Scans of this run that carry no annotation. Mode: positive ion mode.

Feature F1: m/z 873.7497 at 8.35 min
[815.6945=100.0; 873.7404=31.0; 184.0726=14.9; 786.5945=13.9]

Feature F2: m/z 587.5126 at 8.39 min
[59.0629=100.0; 265.2718=61.4; 264.2683=55.5; 552.5049=45.3; 413.2737=17.8; 570.4426=16.7; 181.0847=16.5; 314.2744=14.8; 414.2785=12.5; 197.1236=9.8; 398.3908=8.7; 196.1413=8.6; 569.5226=8.4; 500.2896=7.8; 429.3663=7.3; 570.5016=6.3; 313.2763=6.2; 556.3172=6.2; 527.3620=6.0; 475.3235=5.7; 429.2391=5.4; 210.1425=5.1]

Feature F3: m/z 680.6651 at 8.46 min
[680.6628=100.0; 663.4540=85.4; 607.3868=30.4; 551.3273=19.7; 495.2659=18.2; 575.5016=8.6; 59.0626=8.2; 662.6325=8.2; 381.3019=6.5; 407.3120=6.0; 439.2052=5.5; 409.3317=5.2; 369.3540=3.9; 383.3142=2.8; 604.5853=2.5; 670.5985=2.3; 663.5266=2.3; 644.6302=2.2]

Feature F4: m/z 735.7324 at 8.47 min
[735.7314=100.0; 88.1135=25.6; 630.6133=16.0; 648.6241=5.5; 184.0728=2.3; 339.2940=2.2; 264.2677=2.1; 282.2814=1.3; 612.5980=1.2; 718.5457=1.2; 718.7249=1.0; 700.7083=0.9; 262.2482=0.8; 185.0753=0.8]

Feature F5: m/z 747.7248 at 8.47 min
[630.6125=100.0; 648.6238=35.3; 747.7284=27.7; 370.3541=20.0; 369.3509=19.5; 264.2686=14.0; 612.6076=8.4; 262.2527=8.2; 184.0729=4.2; 600.6202=3.5; 687.5247=3.5; 712.5681=3.3; 282.2769=3.1]

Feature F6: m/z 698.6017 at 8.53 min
[369.3502=100.0; 698.6044=98.3; 663.5672=11.6; 295.2257=9.4; 680.6492=7.0; 161.1322=4.1; 277.2149=2.6; 662.6403=2.3; 175.1460=2.0]

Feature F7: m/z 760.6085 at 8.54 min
[184.0727=100.0; 281.0493=10.4; 505.1036=7.9; 619.6027=6.8; 283.0491=6.6; 431.0871=5.4; 282.0489=4.9; 185.0773=4.4; 504.1042=4.0; 343.0130=4.0; 342.0150=3.4; 341.0208=3.3; 357.0685=3.2; 416.0290=3.1]

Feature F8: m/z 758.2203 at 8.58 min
[758.2176=100.0; 281.0500=14.7; 503.1048=11.4; 429.0877=7.5; 341.0175=6.3; 355.0679=5.1; 415.0343=4.5; 184.0724=3.8; 221.0832=3.0; 147.0643=1.6; 207.0325=1.3; 326.9640=1.2; 266.9986=0.9; 295.1002=0.7]

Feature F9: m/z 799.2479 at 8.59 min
[799.2433=100.0; 391.2817=14.4; 392.2834=13.4; 59.0628=8.9; 184.0733=4.7; 149.0229=4.1; 279.1563=1.6; 167.0288=1.4; 737.4627=1.4; 409.3136=1.1; 782.5527=1.1; 759.5984=0.9; 150.0246=0.8; 763.6280=0.7; 261.1474=0.5]

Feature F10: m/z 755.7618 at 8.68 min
[755.7541=100.0; 88.1124=22.9; 668.6464=13.6; 482.3925=9.6; 452.5181=5.5; 454.3570=4.0; 580.5344=3.5; 719.5447=3.3; 695.5085=3.3; 710.6618=3.2; 496.4351=2.8; 695.5615=2.6; 650.6456=2.4; 184.0814=2.4; 611.8737=2.3; 611.8932=2.3; 481.3756=1.8; 720.5445=1.6; 451.4946=1.6; 695.6110=1.6; 622.5112=1.5; 453.5348=1.5]

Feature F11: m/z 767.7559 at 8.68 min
[668.6528=100.0; 132.1371=45.1; 650.6345=37.4; 88.1131=32.4; 494.3898=7.6; 282.2716=5.7; 89.1158=5.5; 750.4979=5.3; 467.3784=5.3; 685.6381=4.6; 468.3706=3.2; 468.4182=3.2; 102.1292=3.2; 707.5254=3.1; 689.5898=3.1; 632.6412=2.9; 749.7015=2.4; 264.2666=2.4; 685.5281=2.3; 650.6798=2.2; 579.5064=2.1]

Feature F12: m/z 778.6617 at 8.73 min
[778.6566=100.0; 743.6175=50.0; 473.3290=17.1; 221.0477=9.3; 761.6257=5.9; 725.6024=5.5; 461.2937=4.7; 425.3243=3.6; 760.6566=2.5; 453.3591=2.4; 237.0387=2.3; 489.3214=1.9; 551.5005=1.8; 100.1127=1.6; 713.5565=1.4; 411.3046=1.2; 184.0758=1.1; 439.3401=1.1; 491.3399=1.1]

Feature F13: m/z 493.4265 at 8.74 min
[102.1280=100.0; 103.1309=25.6; 476.3026=3.2; 60.0819=2.2]

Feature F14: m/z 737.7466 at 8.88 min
[737.7462=100.0; 88.1136=45.7; 632.6313=31.0; 650.6424=12.2; 264.2678=5.5; 614.6200=2.3; 282.2790=0.9]

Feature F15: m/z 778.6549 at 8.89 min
[778.6516=100.0; 743.6208=48.2; 473.3275=15.6; 221.0471=10.1; 761.6198=6.6; 725.6094=5.2; 425.3266=5.1; 551.5020=4.2; 461.2896=4.1; 88.1143=2.6; 713.5765=2.5; 672.6264=2.4; 237.0412=2.2; 725.5643=2.1; 731.5789=1.6; 489.3186=1.6; 209.0099=1.5; 760.6473=1.5; 193.0149=1.5; 701.5735=1.3; 761.7579=1.3; 481.3738=1.2]

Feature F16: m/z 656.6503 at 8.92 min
[656.6473=100.0; 439.3770=14.1; 621.5806=4.2; 383.3134=3.4; 591.3741=2.8; 309.0474=2.5; 638.6108=2.3; 411.3525=2.2; 467.4117=2.2; 495.4425=1.8; 313.2700=1.7; 608.6321=1.5; 579.3340=1.5; 621.4331=1.5; 638.6403=1.0; 383.3539=0.8; 414.2815=0.8; 88.1151=0.7; 355.3188=0.7; 551.5058=0.6; 281.0089=0.6; 639.4142=0.5]

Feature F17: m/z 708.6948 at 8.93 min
[708.6960=100.0; 59.0630=9.1; 409.3323=6.9; 603.5361=6.6; 411.3480=5.4; 88.1123=2.5; 663.4460=2.1; 691.7278=2.0; 632.6297=1.9; 437.3562=1.9; 407.3131=1.8; 650.6519=1.8; 435.3511=1.6; 369.3467=1.4; 673.5688=1.2; 691.7025=1.2; 690.6791=1.2; 521.4550=1.1; 370.3537=0.9; 263.2346=0.9; 549.4764=0.8; 607.4033=0.8]

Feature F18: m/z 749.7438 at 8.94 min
[632.6286=100.0; 650.6442=44.0; 749.7412=37.8; 264.2672=21.4; 614.6219=6.0; 432.3496=4.5; 433.3557=3.8; 630.5312=3.7; 88.1134=3.4; 714.6481=3.1; 370.3574=2.9; 629.5245=2.7; 608.5358=2.7; 59.0615=2.4; 102.1267=2.3; 689.5805=2.2; 641.5670=2.1]

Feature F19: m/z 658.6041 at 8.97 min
[230.2470=100.0; 262.2502=54.8; 640.6408=25.7; 165.0916=22.1; 641.4836=11.9; 440.3765=10.2; 441.3736=10.1; 264.2700=9.6; 623.5738=9.5; 311.0404=8.9; 623.4180=8.8; 268.1335=8.1; 384.3266=7.4; 280.2676=7.3; 290.2829=7.0; 593.3835=7.0; 641.4333=7.0; 439.3857=6.2; 497.4419=6.0; 623.4473=5.3; 88.1131=5.0; 250.2479=4.5]

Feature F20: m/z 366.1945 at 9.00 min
[279.0928=100.0; 88.1135=64.9; 366.1975=21.1; 201.0431=15.3; 349.3025=2.8; 349.2493=2.5; 283.2134=2.2]

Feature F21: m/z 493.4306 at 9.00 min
[102.1286=100.0; 103.1316=28.8; 476.3036=2.7; 60.0832=2.1]

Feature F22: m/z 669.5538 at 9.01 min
[669.5551=100.0; 369.3502=49.2; 257.2260=5.4; 301.2147=4.3; 229.1971=2.7; 367.3310=2.7; 259.2378=2.2; 651.6285=2.0; 161.1346=2.0; 215.1808=1.8; 301.1707=1.7; 147.1163=1.6; 149.1270=1.6; 135.1178=1.6; 287.2693=1.5; 634.5802=1.3; 634.6503=1.3; 179.1741=1.3; 97.1037=1.2; 175.1478=1.1]

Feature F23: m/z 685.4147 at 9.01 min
[685.4172=100.0; 468.4105=20.8; 440.3767=15.9; 467.4058=13.7; 369.3466=8.6; 439.3628=5.9; 430.0751=5.1; 356.0664=4.9; 439.3870=4.0; 524.4896=3.4; 317.2114=2.9; 496.4502=2.6; 411.3421=2.2; 221.0958=1.9; 273.2598=1.4; 370.3532=1.2; 342.0249=1.2; 211.2065=0.9; 426.3826=0.9; 163.1470=0.8; 88.1122=0.8; 341.0135=0.8]

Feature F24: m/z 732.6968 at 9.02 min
[732.6931=100.0; 715.5846=14.1; 88.1126=10.1; 184.0718=10.0; 547.3304=9.8; 369.3513=4.4; 373.2786=3.9; 367.3373=2.5; 674.6415=2.5; 120.9944=2.4; 714.6068=2.2; 445.2971=1.8; 193.0143=1.8; 646.6680=1.7; 133.0845=1.7; 715.5157=1.6; 177.1130=1.6; 463.3200=1.5; 715.6485=1.5; 265.1570=1.0; 89.0639=0.8; 674.6717=0.7]

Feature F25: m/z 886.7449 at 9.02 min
[886.7405=100.0; 589.4789=29.7; 573.4858=15.1; 615.4949=14.1; 869.7152=12.0; 599.5020=7.8; 575.5024=5.5; 851.7060=4.8; 591.4945=3.7; 613.4783=3.6; 587.4657=3.5; 601.5248=1.5; 549.4836=1.1; 279.2312=0.9; 571.4800=0.8; 603.5410=0.8; 551.4936=0.8; 869.8225=0.8; 588.4735=0.7; 184.0735=0.7; 883.9031=0.7; 612.4736=0.6]

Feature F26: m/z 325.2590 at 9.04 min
[88.1134=100.0; 325.2580=37.5; 242.1853=19.0; 208.1711=18.2; 238.1572=15.6; 308.2553=10.3; 242.1159=9.2; 223.1072=8.8; 182.0610=6.8; 283.1706=5.7; 84.0813=4.2; 267.1683=4.1; 264.9857=4.1; 196.1465=3.5; 143.1494=3.0; 127.0800=2.8; 102.1314=2.5; 223.0697=2.5]

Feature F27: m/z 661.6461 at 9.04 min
[626.6095=100.0; 661.6489=13.4; 346.3352=7.9; 360.3509=7.7; 644.6239=3.0]

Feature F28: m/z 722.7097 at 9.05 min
[722.7109=100.0; 423.3438=11.8; 575.5052=10.6; 59.0618=9.0; 449.3629=8.8; 425.3615=7.4; 704.7057=4.7; 603.5281=4.6; 369.3555=4.3; 646.6459=2.8; 705.6043=2.7; 705.5006=2.5; 370.3577=1.9; 664.6633=1.8; 603.5538=1.7; 607.5531=1.6; 280.2650=1.5; 451.3775=1.5; 547.4736=1.4; 687.5570=1.3; 678.6595=1.3; 265.2495=1.3]

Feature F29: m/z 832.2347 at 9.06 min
[832.2318=100.0; 355.0672=19.2; 649.5127=8.5; 773.5045=7.1; 281.0511=5.7; 429.0916=4.5; 184.0709=3.9; 221.0843=2.8; 341.0117=2.4; 577.1212=1.9; 415.0367=1.8; 503.1074=1.6; 147.0640=1.5; 326.9653=1.4; 369.1252=1.3; 773.5720=1.2; 266.9956=1.2; 575.5143=1.1; 815.2426=1.1; 295.0991=1.0; 773.4723=0.9; 400.9803=0.9]

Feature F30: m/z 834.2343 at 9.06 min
[834.2362=100.0; 184.0721=13.8; 357.0680=12.2; 355.0692=11.2; 356.0711=5.1; 429.0908=4.5; 417.0314=3.7; 281.0523=3.5; 341.0115=3.2; 283.0460=3.1; 415.0346=2.8; 579.1091=2.7; 221.0849=2.3; 817.6946=2.2; 775.5176=2.1; 505.1109=2.0; 282.0400=1.8; 430.0889=1.7; 503.1005=1.7; 431.0872=1.6; 267.0034=1.5; 589.4841=1.5]

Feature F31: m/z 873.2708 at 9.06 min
[184.0689=100.0; 786.5879=40.4; 59.0629=31.4; 855.6893=22.5; 813.2610=21.9; 185.0817=10.5]

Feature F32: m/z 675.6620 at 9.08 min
[640.6254=100.0; 360.3513=22.6; 675.6616=13.3; 658.6335=2.1]

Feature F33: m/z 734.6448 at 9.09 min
[184.0712=100.0; 369.3505=66.1; 88.1126=31.4; 575.5063=30.4; 717.5986=27.8; 716.6896=22.6; 609.2418=19.0; 461.3644=15.7; 413.3846=15.6; 549.4941=15.3; 549.4498=13.5; 671.5504=10.0; 670.6509=10.0; 437.3719=9.7; 567.5580=7.3; 412.3507=6.2; 716.6027=6.2; 716.6481=6.2; 699.6415=6.1; 125.0053=6.0; 669.3256=6.0; 285.2577=5.2]

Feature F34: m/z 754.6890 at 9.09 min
[754.6852=100.0; 88.1124=27.7; 719.5901=4.7; 523.4825=4.5; 481.3660=2.2; 455.3473=2.0; 667.6607=1.4; 648.6476=1.4; 184.0706=1.3; 565.5038=1.0; 313.2106=0.9; 737.6395=0.7; 736.7159=0.7; 551.4930=0.6; 495.4435=0.6]

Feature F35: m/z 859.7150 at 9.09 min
[758.5624=100.0; 602.5267=40.0; 184.0744=36.0; 842.6991=35.7; 758.5949=27.1; 764.4948=19.4; 794.5562=15.6; 755.5359=15.4; 772.5866=14.5; 551.5123=14.1; 842.7529=13.9; 842.6722=13.8; 599.5054=13.7; 604.5387=11.8; 603.4877=11.8; 824.5966=11.5; 799.5815=11.3; 786.5760=11.2; 786.6196=11.2; 560.4469=10.4; 551.4864=9.4; 841.7051=9.3]

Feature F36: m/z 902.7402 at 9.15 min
[885.7153=100.0; 867.7382=92.2; 629.4788=45.8; 577.5187=40.7; 603.4604=40.6; 680.6144=28.2; 815.6964=20.8; 575.4928=12.0; 885.8444=11.5; 59.0624=10.6; 576.5056=10.4; 867.8271=10.1; 589.5211=9.9; 193.1216=9.2; 291.1969=9.2; 599.5023=9.2; 601.4941=8.9; 585.4763=7.5; 867.6849=7.2; 801.6395=6.6; 601.5245=6.3; 597.4711=6.2]

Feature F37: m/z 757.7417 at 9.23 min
[757.7382=100.0; 100.1128=34.3; 697.5830=19.3; 337.2389=6.8; 338.2445=4.6; 83.0868=2.5; 696.5810=0.9; 397.2900=0.9; 398.2978=0.8]

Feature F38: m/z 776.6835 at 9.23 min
[776.6754=100.0; 640.6246=22.7; 88.1119=20.2; 675.6589=4.9; 591.3596=4.1; 716.5786=3.9; 577.5225=3.0; 680.6262=2.9; 740.6188=2.2; 477.3511=2.0; 741.7347=2.0; 369.3517=1.9; 675.6913=1.8; 360.3429=1.5; 658.6398=1.5; 759.5496=1.5; 658.6204=1.3; 184.0704=1.2; 716.4510=1.2; 577.4952=1.1; 400.3211=1.1; 503.4031=1.0]

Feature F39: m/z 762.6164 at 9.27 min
[762.6249=100.0; 680.6162=37.0; 465.3920=12.4; 184.0717=8.7; 463.3760=8.4; 491.4068=7.6; 601.5156=7.5; 573.4844=6.6; 745.6235=2.2; 702.6017=2.0; 575.4993=1.7; 547.4653=1.3; 489.3906=1.1; 517.4216=0.9; 545.4547=0.9]

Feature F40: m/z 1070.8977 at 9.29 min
[680.6173=100.0; 413.2640=76.9; 663.4395=5.2; 1010.7105=4.8; 1054.0022=2.8; 680.4682=2.7; 1052.9930=2.3; 1035.8983=2.2; 414.2738=2.1; 301.1297=2.1]

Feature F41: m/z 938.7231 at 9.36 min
[903.7382=100.0; 577.5171=80.6; 921.7461=39.7; 619.4697=25.6; 665.5101=13.3; 621.4827=12.3; 617.5126=10.4; 593.5114=10.2; 639.4977=9.8; 647.4997=9.8; 575.5004=9.3; 625.5125=9.1; 309.2218=8.1; 623.4995=7.8; 601.5176=7.6; 637.4791=7.2; 641.5120=7.0; 591.4965=6.9; 593.4569=6.9; 603.5330=6.9; 627.5326=4.4; 619.5276=3.3]

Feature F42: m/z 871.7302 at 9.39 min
[871.7303=100.0; 577.5179=14.2; 615.4938=11.3; 589.4821=10.3; 277.2150=2.6; 179.1423=1.1; 784.5733=0.6; 184.0718=0.5]

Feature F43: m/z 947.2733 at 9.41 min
[947.2814=100.0; 919.7087=3.9; 804.5537=3.7; 59.0625=3.4; 862.5782=2.6; 919.6573=2.0; 88.1124=1.8; 663.4971=1.6; 862.5154=1.6; 843.4711=1.5; 887.5404=1.3; 887.1914=1.3; 880.4903=1.3; 837.3009=1.2; 780.5500=1.2; 919.7657=1.0; 889.5494=0.9; 887.5887=0.9; 886.1218=0.9; 887.1000=0.6]

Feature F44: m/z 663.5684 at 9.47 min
[663.5665=100.0; 369.3499=86.4; 607.3925=31.0; 295.2272=26.0; 495.2608=25.5; 551.3273=20.9; 576.4153=17.8; 277.2132=11.1; 562.4024=9.3; 439.1993=5.9; 161.1313=4.6; 102.1286=3.3; 215.1769=3.1; 147.1152=2.7; 88.1129=2.5; 175.1475=2.2; 259.2379=1.9]

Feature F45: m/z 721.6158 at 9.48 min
[721.6174=100.0; 580.5385=17.5; 59.0636=4.0; 451.2144=3.8; 579.5248=2.7; 661.5405=2.7; 370.3568=2.1; 184.0698=1.7; 580.5771=1.1; 704.6942=0.9; 704.7241=0.9; 703.6941=0.9; 639.4653=0.8; 451.2322=0.7; 88.1128=0.6; 327.2849=0.6; 314.1462=0.6; 665.4414=0.6; 595.3345=0.5]

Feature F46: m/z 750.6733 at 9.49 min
[750.6652=100.0; 88.1132=41.8; 577.5150=16.5; 477.3914=8.7; 451.3807=7.9; 715.5822=5.5; 549.4850=4.5; 715.6360=2.7; 733.6280=2.1; 733.7355=2.0; 495.4396=1.9; 493.4193=1.8; 733.5878=1.8]

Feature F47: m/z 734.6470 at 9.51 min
[734.6421=100.0; 717.6150=34.1; 413.3777=32.3; 395.3650=30.5; 184.0721=25.9; 305.2447=18.3; 397.3846=9.5; 609.2549=8.9; 287.2431=3.5; 207.1385=2.5; 699.5927=2.3; 341.3254=2.3; 88.1139=1.9; 177.1626=1.8; 221.1542=1.8; 548.3207=1.7; 669.3423=1.6; 699.6386=1.6; 356.9684=1.6; 369.3388=1.5; 549.3271=1.4; 147.1180=1.3]

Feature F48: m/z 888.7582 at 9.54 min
[888.7552=100.0; 871.7305=24.5; 577.5148=18.8; 615.4944=16.4; 589.4813=11.3; 575.5029=8.3; 853.7253=6.6; 591.4974=6.3; 543.4401=4.6; 601.5170=3.9; 587.4644=3.6; 603.5330=2.7; 623.5013=2.2; 579.5345=2.0; 599.5018=2.0; 621.4857=1.7; 597.4814=1.5; 787.6083=1.5; 551.5037=1.3; 277.2171=1.3; 649.5202=1.2; 571.4699=1.0]

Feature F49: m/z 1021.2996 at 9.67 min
[1021.2955=100.0; 917.5716=3.0; 59.0637=2.8; 936.7001=1.5]

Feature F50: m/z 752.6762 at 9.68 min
[752.6695=100.0; 734.7288=18.1; 479.4074=17.7; 453.3919=12.2; 495.4395=9.5; 507.4398=8.7; 493.4188=6.4; 509.4565=6.1; 481.4177=6.1; 535.4730=5.5; 88.1144=5.4; 523.4722=5.2; 563.4978=5.0; 577.5237=4.5; 451.3836=4.2; 577.5021=3.2; 605.5632=2.9; 565.5072=2.5; 735.6106=2.4; 551.4915=2.4; 717.6472=2.2; 605.5361=2.1]

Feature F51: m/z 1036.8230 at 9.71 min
[1036.8260=100.0; 88.1134=6.6; 1018.9212=1.5; 976.6495=1.5; 951.7040=1.4; 923.7101=1.4; 707.5218=1.2; 1018.8739=1.1; 951.7411=1.1; 872.6998=1.0; 752.6144=1.0; 184.0750=0.8; 976.7200=0.7; 923.6766=0.7; 923.7538=0.7; 872.6697=0.5]

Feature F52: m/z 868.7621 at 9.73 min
[571.4683=100.0; 573.4841=97.3; 597.4832=95.8; 851.7053=86.5; 522.4564=26.9; 523.4585=23.0; 599.4993=19.1; 521.4536=11.3; 833.6931=10.9; 595.4642=9.6; 575.4969=9.1; 569.4503=7.6; 623.4926=7.3; 261.2196=6.7; 549.4766=5.9; 547.4683=5.7; 548.4722=5.6; 311.2550=4.4; 622.4859=4.0; 601.5063=3.5; 596.4685=3.1; 337.2733=3.0]

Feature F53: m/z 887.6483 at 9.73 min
[887.6493=100.0; 576.5022=68.5; 575.5012=35.0; 870.7178=20.9; 578.5203=10.7; 577.5162=7.2; 786.5949=4.1; 88.1124=3.6; 614.4878=3.3; 597.5101=2.3; 550.4900=2.0; 573.4854=1.9; 613.4728=1.7; 574.4916=1.4]

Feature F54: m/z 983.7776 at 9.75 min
[983.7743=100.0; 898.6914=12.9; 59.0628=3.0; 923.6819=1.9; 966.7319=1.2; 925.6912=0.6]

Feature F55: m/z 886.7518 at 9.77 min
[577.5137=100.0; 575.5004=77.3; 869.7182=31.8; 88.1124=11.0; 551.4977=10.0; 613.4782=9.4; 599.4997=7.0; 851.7003=6.4; 603.5276=4.9; 573.4896=4.5; 627.5469=4.1]

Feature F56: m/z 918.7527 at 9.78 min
[918.7450=100.0; 599.4974=58.4; 621.4825=38.2; 901.7200=34.4; 573.4838=19.0; 597.4832=16.9; 337.2721=9.9; 623.4987=9.5; 285.2198=5.8; 647.4981=5.7; 619.5181=4.7; 617.5101=4.7; 267.2088=4.3; 201.1623=3.4; 883.7098=3.2; 601.5108=3.0; 915.8143=2.6; 605.5464=2.5; 263.2355=2.2; 603.5275=2.0; 571.4659=1.9; 619.4659=1.8]

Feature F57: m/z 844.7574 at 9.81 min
[573.4854=100.0; 547.4686=76.0; 827.7037=40.4; 599.4987=31.1; 571.4638=18.4; 549.4821=13.3; 523.4600=12.9; 545.4507=12.8; 522.4569=12.7; 575.4993=12.6; 570.4571=7.8; 577.5076=7.3; 550.4859=7.2; 551.4917=7.0; 601.5142=5.9; 809.6922=4.8; 576.5062=4.6; 579.5233=4.5; 572.4713=4.2; 544.4408=4.0; 578.5256=3.9; 521.4574=3.8]

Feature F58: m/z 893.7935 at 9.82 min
[548.4726=100.0; 547.4700=45.4; 876.7125=39.5; 648.5027=24.0; 576.5036=23.7; 574.4857=18.8; 596.4714=18.5; 575.4998=12.7; 578.5175=11.1; 573.4822=10.8; 620.4703=9.4; 622.4877=9.0; 595.4675=8.6; 620.5262=8.3; 647.4996=8.2; 594.5107=7.6; 577.5142=6.7; 311.2367=6.4; 619.4648=6.3; 592.4962=6.0; 572.4703=5.9; 598.4851=4.2]

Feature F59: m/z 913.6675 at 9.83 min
[913.6760=100.0; 578.5191=15.2; 577.5162=7.8; 88.1130=4.1; 576.5030=2.4; 604.5234=1.4; 575.4995=1.3; 896.7421=1.1; 812.6155=0.8; 640.4938=0.7; 896.7123=0.6; 910.7480=0.5; 625.5101=0.5; 603.5228=0.5; 89.1171=0.5]

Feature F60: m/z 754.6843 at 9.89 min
[754.6884=100.0; 481.4219=32.7; 509.4539=24.0; 495.4394=19.4; 537.4845=9.8; 467.4087=7.8; 551.4990=6.9; 523.4733=6.8; 453.3918=6.7; 565.5209=6.4; 579.5266=3.0; 719.6805=2.4; 537.5103=2.0; 523.4565=1.8; 579.5491=1.7; 88.1133=1.7; 211.2096=1.0]

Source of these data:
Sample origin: Rattus norvegicus
Material: plasma
Strain: high responder to training (HRT)
Sex: Female
Treatment: untrained control
Method: RP LC-QTOF
Time: 106 week of age
Study: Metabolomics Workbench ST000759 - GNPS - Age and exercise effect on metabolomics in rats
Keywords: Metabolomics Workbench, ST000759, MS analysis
